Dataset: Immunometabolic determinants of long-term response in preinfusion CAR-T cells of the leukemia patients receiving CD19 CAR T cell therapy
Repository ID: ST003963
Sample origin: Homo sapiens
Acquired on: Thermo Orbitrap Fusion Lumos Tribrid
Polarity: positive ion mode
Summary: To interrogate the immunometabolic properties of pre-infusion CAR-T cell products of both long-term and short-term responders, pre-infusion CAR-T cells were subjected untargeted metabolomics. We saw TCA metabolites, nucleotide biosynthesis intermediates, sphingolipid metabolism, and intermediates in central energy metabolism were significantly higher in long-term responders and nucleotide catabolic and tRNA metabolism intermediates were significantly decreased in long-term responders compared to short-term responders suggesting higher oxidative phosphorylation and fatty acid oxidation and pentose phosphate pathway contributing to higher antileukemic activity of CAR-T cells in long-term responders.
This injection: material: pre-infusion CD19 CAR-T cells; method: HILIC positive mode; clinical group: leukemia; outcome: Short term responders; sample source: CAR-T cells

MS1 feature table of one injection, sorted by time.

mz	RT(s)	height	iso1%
102.055	885	8.6e4	-
149.132	886	8.6e4	-
276.196	887	2.9e5	-
244.191	887	5.6e5	-
283.154	887	1.6e5	-
255.159	887	1.1e5	-
448.254	888	8.5e4	-
124.052	889	7.9e5	-
337.202	889	8.9e4	-
96.081	889	8.3e4	-
214.123	890	8.8e4	-
97.065	891	5.7e5	-
344.228	891	9.2e4	-
154.086	891	9.1e4	-
311.148	891	8.7e4	-
230.004	891	8.6e4	-
177.091	891	9.0e4	-
372.238	891	8.3e4	-
113.035	892	8.4e4	-
186.212	892	8.9e4	-
468.389	893	8.5e4	-
228.232	893	4.7e5	-
250.025	894	2.6e5	-
199.108	894	9.2e4	-
156.102	894	8.6e4	-
103.087	894	2.2e5	-
127.075	894	1.1e5	-
290.269	894	8.5e4	-
396.979	894	8.3e4	-
358.222	895	9.5e4	-
343.174	895	8.9e4	-
364.197	895	8.2e4	-
226.180	896	8.9e5	-
182.154	896	1.2e5	-
394.244	896	1.0e5	-
146.154	896	8.5e4	-
85.040	897	2.1e5	-
96.055	897	2.0e5	-
163.075	897	8.8e4	-
101.071	898	9.0e5	-
126.103	898	3.9e5	-
101.035	898	2.5e5	-
